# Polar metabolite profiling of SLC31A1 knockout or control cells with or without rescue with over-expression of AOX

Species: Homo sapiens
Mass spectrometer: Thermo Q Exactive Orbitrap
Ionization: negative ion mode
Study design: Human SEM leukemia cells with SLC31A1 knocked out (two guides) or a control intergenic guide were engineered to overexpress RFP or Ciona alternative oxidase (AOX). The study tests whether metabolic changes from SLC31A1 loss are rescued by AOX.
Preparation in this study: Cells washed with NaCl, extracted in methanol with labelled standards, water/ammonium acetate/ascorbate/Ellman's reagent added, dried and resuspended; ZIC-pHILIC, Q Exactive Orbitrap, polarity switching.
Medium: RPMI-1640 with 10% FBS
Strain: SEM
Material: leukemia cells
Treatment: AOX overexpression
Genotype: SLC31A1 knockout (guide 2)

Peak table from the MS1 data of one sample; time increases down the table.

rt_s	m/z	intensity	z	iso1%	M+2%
127	249.150	1.0e5	-	-	-
128	297.895	7.1e4	-	-	-
128	242.176	1.4e6	1	15	-
128	143.108	1.0e6	-	-	-
128	346.051	6.7e5	1	17	-
128	457.054	5.3e5	1	20	10
128	302.061	4.1e5	1	11	-
128	744.559	3.5e5	-	-	-
128	295.898	2.0e5	-	-	-
128	393.982	2.0e5	-	-	-
128	448.307	1.7e5	1	18	-
128	413.064	1.3e5	-	-	-
128	268.073	1.2e5	-	-	-
128	272.063	1.2e5	-	-	-
128	322.074	9.5e4	-	-	-
128	561.970	9.4e4	-	-	-
128	154.088	9.2e4	-	-	-
128	807.600	8.1e4	-	-	-
128	185.987	6.9e4	-	-	-
130	318.986	1.0e5	-	-	-
130	129.092	9.3e5	1	12	-
130	165.041	4.0e5	-	-	-
130	182.038	1.5e5	-	-	-
130	201.114	9.5e4	-	-	-
130	150.020	7.6e4	-	-	-
131	449.048	7.3e4	-	-	-
131	153.992	8.4e4	-	-	-
131	312.055	7.2e4	-	-	-
133	648.986	6.4e5	1	28	7
133	171.103	3.2e5	-	-	-
133	178.984	3.1e5	-	-	-
133	228.161	2.7e5	-	-	-
133	153.023	1.7e5	-	-	-
133	111.020	1.1e5	-	-	-
133	170.028	1.0e5	-	-	-
133	153.031	7.2e4	-	-	-
133	222.015	7.0e4	-	-	-
134	182.046	5.2e5	-	-	-
134	148.988	3.2e5	-	-	-
134	277.029	2.0e5	-	-	-
134	123.010	1.9e5	-	-	-
134	192.013	1.8e5	-	-	-
134	199.010	1.7e5	-	-	-
134	138.056	1.2e5	-	-	-
134	168.984	1.0e5	-	-	-
134	176.029	9.4e4	-	-	-
134	883.541	9.2e4	-	-	-
134	279.992	8.8e4	-	-	-
134	194.007	7.4e4	-	-	-
134	483.261	7.1e4	-	-	-
134	678.964	6.9e4	-	-	-
136	126.996	1.1e6	1	8	32
136	136.060	1.0e6	-	-	-
136	141.983	4.5e5	-	-	-
136	236.002	2.6e5	-	-	-
136	143.980	1.8e5	-	-	-
136	149.991	1.6e5	-	-	-
136	163.077	1.6e5	-	-	-
136	849.007	1.4e5	-	-	-
136	151.001	1.3e5	-	-	-
136	752.562	1.2e5	-	-	-
136	183.103	1.0e5	-	-	-
136	443.039	9.5e4	-	-	-
136	196.007	7.5e4	-	-	-
137	647.991	1.0e6	-	-	-
137	503.981	1.8e5	1	29	-
137	421.018	7.4e4	-	-	-
137	115.076	1.5e6	1	7	-
137	197.013	4.7e5	-	-	-
137	178.984	4.4e5	-	-	-
137	151.051	2.1e5	-	-	-
137	178.929	1.8e5	-	-	-
137	173.119	1.4e5	-	-	-
137	623.983	7.7e4	-	-	-
137	312.996	7.3e4	-	-	-
139	461.041	9.3e5	1	23	5
139	526.165	1.0e5	1	38	-
139	121.041	1.2e6	1	6	-
139	149.036	7.5e5	-	-	-
139	661.058	6.0e5	1	27	16
139	137.025	3.1e5	-	-	-
139	136.054	2.7e5	-	-	-
139	133.041	2.5e5	-	-	-
139	162.039	1.9e5	-	-	-
139	107.061	1.8e5	-	-	-
139	475.111	1.5e5	1	29	-
139	259.034	1.2e5	-	-	-
139	241.145	1.0e5	-	-	-
139	116.014	9.4e4	-	-	-
139	254.698	9.0e4	-	-	-
140	93.035	2.4e5	-	-	-
140	381.981	2.0e5	-	-	-
140	123.010	1.8e5	-	-	-
140	722.517	1.3e5	-	-	-
140	239.060	7.3e4	-	-	-
142	151.005	4.5e5	-	-	-
142	179.056	2.2e5	-	-	-
142	182.987	1.2e5	-	-	-
142	413.943	8.3e4	-	-	-
143	181.991	3.1e5	-	-	-
